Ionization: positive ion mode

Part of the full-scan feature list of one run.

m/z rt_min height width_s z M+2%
636.624 15.39 5.5e1 3 - -
619.589 15.39 4.6e1 10 - -
302.898 15.39 4.6e1 18 - -
587.522 15.39 4.2e1 5 - -
433.341 15.39 4.1e1 4 - -
678.238 15.39 3.5e1 9 - -
532.477 15.40 1.2e2 26 - -
284.914 15.40 1.1e2 7 - -
600.501 15.40 1.0e2 3 - -
145.958 15.40 8.3e1 46 - -
483.467 15.40 5.8e1 4 - -
513.416 15.40 5.3e1 7 - -
635.607 15.40 4.9e1 7 - -
583.583 15.40 3.8e1 9 - -
688.493 15.40 3.5e1 7 - -
338.338 15.40 3.4e1 14 - -
535.495 15.41 8.8e1 4 - -
481.447 15.41 7.8e1 4 - -
448.375 15.41 4.0e1 7 - -
393.317 15.41 3.5e1 9 - -
704.683 15.41 3.4e1 4 - -
183.967 15.41 3.0e1 7 - -
560.502 15.42 1.2e2 8 - -
529.423 15.42 8.3e1 6 - -
483.451 15.42 8.2e1 8 - -
401.283 15.42 7.7e1 6 - -
423.348 15.42 7.6e1 2 - -
622.612 15.42 7.5e1 9 - -
335.280 15.42 7.2e1 7 - -
464.408 15.42 6.6e1 5 - -
447.361 15.42 4.9e1 16 - -
114.018 15.42 3.6e1 31 - -
569.577 15.42 3.0e1 3 - -
580.568 15.42 1.0e2 10 - -
477.404 15.42 5.9e1 8 - -
256.914 15.42 4.6e1 17 - -
676.654 15.42 4.3e1 7 - -
291.250 15.42 3.9e1 5 - -
639.639 15.42 3.4e1 4 - -
620.587 15.43 9.4e1 11 - -
618.578 15.43 7.7e1 4 - -
575.521 15.43 7.1e1 9 - -
581.562 15.43 6.7e1 11 - -
380.328 15.43 6.0e1 11 - -
617.568 15.43 5.5e1 7 - -
433.347 15.43 5.3e1 8 - -
499.388 15.43 4.7e1 4 - -
619.418 15.43 4.1e1 5 - -
174.967 15.43 3.7e1 10 - -
485.485 15.43 3.7e1 9 - -
744.568 15.43 3.2e1 4 - -
274.896 15.43 3.1e1 4 - -
352.305 15.43 3.0e1 9 - -
412.382 15.43 2.7e1 4 - -
424.365 15.44 9.3e1 5 - -
498.393 15.44 8.9e1 37 - -
630.575 15.44 6.5e1 3 - -
481.441 15.44 6.4e1 4 - -
790.579 15.44 5.0e1 18 - -
541.438 15.44 5.0e1 8 - -
577.384 15.44 3.3e1 11 - -
466.421 15.45 1.2e2 42 - -
498.493 15.45 1.0e2 30 - -
449.366 15.45 6.0e1 11 - -
607.586 15.45 5.4e1 5 - -
674.638 15.45 4.2e1 11 - -
611.510 15.45 4.1e1 3 - -
637.636 15.45 4.0e1 3 - -
383.215 15.45 3.2e1 7 - -
594.576 15.46 9.3e1 10 - -
507.468 15.46 8.9e1 5 - -
464.413 15.46 6.8e1 14 - -
676.640 15.46 5.2e1 8 - -
678.246 15.46 4.5e1 24 - -
780.543 15.46 4.0e1 4 - -
697.592 15.46 3.0e1 4 - -
521.477 15.47 1.1e2 24 - -
533.475 15.47 7.0e1 21 - -
559.482 15.47 6.7e1 9 - -
302.894 15.47 3.9e1 4 - -
672.629 15.47 3.5e1 6 - -
526.522 15.47 9.6e1 9 - -
484.474 15.47 8.9e1 4 - -
540.532 15.47 8.8e1 4 - -
598.527 15.47 7.5e1 4 - -
531.447 15.47 6.8e1 4 - -
527.421 15.47 6.4e1 4 - -
601.477 15.47 6.2e1 4 - -
453.402 15.47 6.2e1 12 - -
501.396 15.47 4.9e1 3 - -
747.546 15.47 4.6e1 7 - -
195.127 15.47 3.0e1 7 - -
658.493 15.48 9.9e1 5 - -
563.516 15.48 8.4e1 11 - -
648.628 15.48 7.0e1 8 - -
469.439 15.48 5.7e1 5 - -
603.537 15.48 5.4e1 5 - -
523.496 15.49 1.1e2 20 - -
594.583 15.49 9.6e1 9 - -
478.427 15.49 8.2e1 18 - -
746.553 15.49 7.2e1 12 - -
450.393 15.49 6.9e1 11 - -
408.359 15.49 5.8e1 7 - -
688.650 15.49 4.4e1 16 - -
652.647 15.49 3.6e1 3 - -
704.687 15.49 3.1e1 5 - -
188.974 15.49 2.9e1 4 - -
486.496 15.49 2.8e1 7 - -
511.487 15.50 9.1e1 5 - -
335.275 15.50 7.9e1 7 - -
632.603 15.50 7.7e1 4 - -
443.327 15.50 5.9e1 7 - -
439.381 15.50 5.6e1 11 - -
593.574 15.50 5.6e1 6 - -
659.510 15.50 5.6e1 4 - -
286.908 15.50 5.0e1 9 - -
394.342 15.50 4.8e1 7 - -
458.350 15.50 3.7e1 4 - -
313.909 15.50 3.6e1 3 - -
472.484 15.50 3.3e1 4 - -
402.286 15.50 3.3e1 5 - -
620.594 15.51 8.2e1 4 - -
456.450 15.51 6.9e1 27 - -
690.663 15.51 4.6e1 4 - -
606.579 15.52 1.1e2 20 - -
544.475 15.52 1.0e2 15 - -
271.275 15.52 9.1e1 6 - -
530.450 15.52 8.2e1 6 - -
517.445 15.52 7.3e1 6 - -
449.373 15.52 6.0e1 4 - -
616.450 15.52 5.1e1 4 - -
442.430 15.52 4.2e1 19 - -
665.653 15.52 2.9e1 3 - -
521.472 15.53 1.0e2 9 - -
591.549 15.53 7.9e1 7 - -
527.431 15.53 6.7e1 5 - -
621.592 15.53 5.9e1 4 - -
462.398 15.53 5.2e1 14 - -
501.403 15.53 4.7e1 4 - -
457.338 15.53 4.5e1 9 - -
454.442 15.53 4.4e1 6 - -
588.536 15.53 1.2e2 20 1 -
622.604 15.53 9.0e1 3 - -
561.503 15.53 8.3e1 5 - -
662.641 15.53 6.5e1 21 - -
469.448 15.53 6.1e1 3 - -
595.586 15.53 6.0e1 5 - -
456.443 15.53 5.7e1 5 - -
461.378 15.53 5.1e1 11 - -
692.679 15.53 4.7e1 5 - -
556.575 15.53 4.2e1 8 - -
751.511 15.53 3.8e1 8 - -
313.904 15.53 3.5e1 8 - -
511.379 15.53 3.5e1 6 - -
542.561 15.53 3.4e1 3 - -
761.576 15.53 3.2e1 5 - -
684.587 15.54 6.6e1 3 - -
477.405 15.54 5.6e1 4 - -
664.639 15.54 5.1e1 7 - -
353.287 15.54 3.6e1 9 - -
617.455 15.54 3.4e1 4 - -
185.990 15.54 3.0e1 17 - -
551.526 15.55 9.9e1 8 - -
619.584 15.55 6.7e1 7 - -
437.366 15.55 5.1e1 3 - -
460.374 15.55 4.7e1 11 - -
156.995 15.55 3.2e1 17 - -
702.678 15.55 3.0e1 5 - -
574.521 15.56 1.2e2 12 - -
526.520 15.56 1.0e2 3 - -
282.279 15.56 6.4e1 13 - -
462.390 15.56 5.7e1 9 - -
459.345 15.56 5.6e1 13 - -
419.321 15.56 3.9e1 3 - -
485.486 15.56 3.8e1 13 - -
547.374 15.56 3.4e1 6 - -
368.307 15.56 3.4e1 17 - -
393.306 15.56 3.2e1 4 - -
886.525 15.56 3.1e1 4 - -
244.887 15.56 3.0e1 7 - -
535.490 15.57 1.0e2 11 - -
452.400 15.57 9.7e1 29 - -
616.561 15.57 9.4e1 13 - -
533.478 15.57 9.0e1 3 - -
245.882 15.57 6.9e1 25 - -
379.307 15.57 6.5e1 6 - -
619.438 15.57 5.8e1 6 - -
703.534 15.57 4.9e1 9 - -
377.317 15.57 4.6e1 4 - -
744.567 15.57 3.7e1 3 - -
472.468 15.57 3.3e1 5 - -
600.499 15.58 1.1e2 5 - -
612.524 15.58 7.3e1 9 - -
491.425 15.58 6.6e1 29 - -
647.619 15.58 4.9e1 7 - -
394.346 15.58 4.4e1 3 - -
584.488 15.58 1.0e2 10 - -
620.601 15.58 1.0e2 9 - -
401.286 15.58 9.9e1 11 1 -
424.358 15.58 9.3e1 16 - -
505.445 15.58 9.1e1 40 - -
493.437 15.58 7.8e1 6 - -
441.361 15.58 7.6e1 3 - -
470.459 15.58 7.4e1 3 - -
885.526 15.58 4.7e1 7 - -
453.786 15.58 4.6e1 23 - -
415.297 15.58 4.3e1 6 - -
499.507 15.58 4.1e1 3 - -
704.675 15.58 3.6e1 6 - -
512.509 15.59 1.2e2 37 - -
622.605 15.59 9.8e1 6 - -
634.609 15.59 8.7e1 9 - -
610.617 15.59 8.0e1 4 - -
463.391 15.59 6.3e1 17 - -
435.360 15.59 6.0e1 12 - -
707.495 15.59 5.0e1 3 - -
661.636 15.59 4.3e1 14 - -
407.329 15.59 4.1e1 12 - -
686.168 15.59 3.0e1 2 - -
114.017 15.59 2.9e1 13 - -
526.527 15.60 1.1e2 6 - -
542.433 15.60 1.1e2 9 - -
602.551 15.60 9.4e1 23 - -
423.341 15.60 8.0e1 6 - -
533.474 15.60 7.7e1 4 - -
553.541 15.60 7.7e1 13 - -
646.613 15.60 7.2e1 13 - -
656.601 15.60 6.9e1 5 - -
447.356 15.60 6.7e1 12 - -
489.406 15.60 6.2e1 11 - -
477.412 15.60 6.1e1 3 - -
475.389 15.60 6.0e1 13 - -
663.461 15.60 5.8e1 6 - -
463.386 15.60 5.5e1 4 - -
637.635 15.60 4.2e1 4 - -
172.988 15.60 3.5e1 15 - -
655.574 15.60 3.1e1 5 - -
660.625 15.61 6.5e1 28 - -
494.809 15.61 4.6e1 6 - -
513.520 15.61 4.2e1 6 - -
409.349 15.61 4.0e1 7 - -
665.649 15.61 3.5e1 5 - -
431.334 15.61 3.5e1 7 - -
687.502 15.61 3.1e1 5 - -
335.279 15.62 9.6e1 18 - -
626.548 15.62 8.5e1 4 - -
589.526 15.62 7.8e1 4 - -
619.423 15.62 5.7e1 4 - -
437.372 15.62 5.6e1 6 - -
393.317 15.62 3.6e1 10 - -
618.582 15.63 1.1e2 12 - -
565.537 15.63 9.5e1 14 - -
610.603 15.63 7.7e1 3 - -
449.371 15.63 7.0e1 4 - -
650.640 15.63 7.0e1 4 - -
490.419 15.63 6.9e1 5 - -
617.572 15.63 5.5e1 9 - -
716.535 15.63 5.3e1 9 - -
668.595 15.63 5.2e1 12 - -
286.905 15.63 5.2e1 10 - -
471.354 15.63 4.6e1 2 - -
704.512 15.63 4.3e1 6 - -
302.902 15.63 4.0e1 6 - -
244.892 15.63 2.8e1 8 - -
577.538 15.64 9.5e1 15 - -
487.367 15.64 8.4e1 11 - -
630.586 15.64 6.7e1 14 - -
660.612 15.64 6.5e1 3 - -
587.517 15.64 6.2e1 12 - -
644.589 15.64 5.7e1 9 - -
678.662 15.64 5.3e1 9 - -
457.350 15.64 5.2e1 8 - -
678.237 15.64 5.0e1 5 - -
692.673 15.64 4.4e1 5 - -
377.308 15.64 4.2e1 6 - -
448.375 15.64 4.1e1 6 - -
354.290 15.64 4.1e1 14 - -
542.560 15.64 4.1e1 3 - -
514.525 15.64 3.9e1 5 - -
702.528 15.64 9.4e1 12 - -
598.500 15.64 9.1e1 6 - -
616.572 15.64 7.3e1 4 - -
313.236 15.64 4.2e1 11 - -
575.406 15.64 4.1e1 9 - -
165.992 15.64 3.9e1 4 - -
652.661 15.64 3.7e1 4 - -
575.516 15.65 8.9e1 8 - -
476.404 15.65 6.8e1 12 - -
568.450 15.65 4.6e1 6 - -
558.488 15.66 9.8e1 21 - -
495.464 15.66 8.5e1 7 - -
479.418 15.66 8.1e1 11 - -
557.458 15.66 7.6e1 8 - -
593.557 15.66 7.2e1 4 - -
453.403 15.66 6.1e1 3 - -
384.344 15.66 6.0e1 14 - -
527.524 15.66 4.8e1 4 - -
583.493 15.66 4.4e1 3 - -
516.441 15.67 8.2e1 9 - -
501.410 15.67 6.3e1 11 - -
422.363 15.67 6.0e1 9 - -
397.334 15.67 4.4e1 10 - -
511.377 15.67 3.6e1 3 - -
486.495 15.67 3.3e1 6 - -
669.286 15.67 2.9e1 6 - -
537.509 15.68 1.2e2 20 - -
523.489 15.68 1.1e2 5 - -
481.445 15.68 7.9e1 11 - -
610.611 15.68 7.7e1 3 - -
470.465 15.68 6.6e1 6 - -
437.366 15.68 6.4e1 5 - -
569.572 15.68 3.9e1 13 - -
434.367 15.68 3.4e1 6 - -
648.621 15.69 9.7e1 16 - -
529.423 15.69 9.0e1 6 - -
582.582 15.69 8.2e1 4 - -
483.455 15.69 8.0e1 6 - -
619.583 15.69 5.9e1 3 - -
751.499 15.69 4.3e1 5 - -
367.322 15.69 3.5e1 6 - -
512.405 15.69 1.1e2 5 - -
484.481 15.69 9.4e1 43 - -
646.599 15.69 8.7e1 6 - -
391.285 15.69 8.0e1 13 - -
481.452 15.69 5.4e1 5 - -
555.569 15.69 5.4e1 6 - -
601.542 15.69 5.2e1 8 - -
339.342 15.69 5.0e1 6 - -
406.334 15.69 3.4e1 8 - -
791.568 15.69 3.3e1 5 - -
485.376 15.70 7.7e1 7 - -
502.420 15.70 6.5e1 3 - -
499.394 15.70 5.8e1 8 - -
541.430 15.70 5.0e1 10 - -
460.368 15.70 5.0e1 4 - -
499.493 15.70 4.5e1 9 - -
419.327 15.70 4.3e1 12 - -
426.396 15.70 3.8e1 6 - -
438.380 15.71 9.3e1 29 - -
672.622 15.71 5.0e1 6 - -
115.969 15.71 4.5e1 11 - -
720.694 15.71 3.4e1 4 - -
659.635 15.71 2.8e1 3 - -
503.414 15.72 8.1e1 9 - -
533.479 15.72 8.0e1 5 - -
394.340 15.72 5.3e1 10 - -
663.652 15.72 3.7e1 3 - -
327.265 15.72 3.2e1 12 - -
610.176 15.72 3.0e1 4 - -
472.488 15.72 2.7e1 4 - -
549.506 15.73 1.2e2 21 - -
477.403 15.73 7.4e1 9 - -
515.416 15.73 6.6e1 7 - -
456.439 15.73 5.9e1 5 - -
676.647 15.73 5.9e1 8 - -
707.474 15.73 5.2e1 9 - -
660.480 15.73 5.0e1 5 - -
409.353 15.73 4.4e1 4 - -
583.582 15.73 4.1e1 7 - -
349.285 15.73 4.0e1 7 - -
518.459 15.74 1.2e2 14 - -
571.462 15.74 1.0e2 5 - -
539.524 15.74 8.8e1 20 - -
439.384 15.74 6.9e1 14 - -
644.599 15.74 6.8e1 9 - -
435.353 15.74 6.1e1 6 - -
425.368 15.74 6.0e1 5 - -
633.602 15.74 6.0e1 19 - -
291.252 15.74 5.8e1 15 - -
885.530 15.74 5.6e1 5 - -
688.659 15.74 5.4e1 15 - -
533.357 15.74 5.0e1 7 - -
471.356 15.74 4.9e1 4 - -
747.556 15.74 4.8e1 8 - -
584.597 15.74 4.4e1 9 - -
486.497 15.74 3.6e1 5 - -
529.417 15.75 1.1e2 15 - -
495.459 15.75 1.0e2 4 - -
593.571 15.75 9.1e1 14 - -
547.488 15.75 9.1e1 3 - -
470.461 15.75 8.5e1 9 - -
589.534 15.75 7.8e1 12 - -
626.548 15.75 7.0e1 9 - -
475.384 15.75 6.1e1 7 - -
597.477 15.75 6.0e1 7 - -
664.659 15.75 5.7e1 4 - -
561.510 15.75 8.5e1 13 - -
490.425 15.75 7.2e1 5 - -
455.400 15.75 6.8e1 3 - -
450.396 15.75 6.2e1 8 - -
625.529 15.75 4.4e1 5 - -
608.588 15.76 1.2e2 11 - -
498.492 15.76 1.2e2 32 - -
485.382 15.76 1.1e2 7 - -
596.597 15.76 1.0e2 12 - -
478.435 15.76 8.9e1 9 - -
519.462 15.76 8.6e1 9 - -
746.544 15.76 8.0e1 8 - -
338.344 15.76 7.7e1 3 - -
488.394 15.76 7.4e1 10 - -
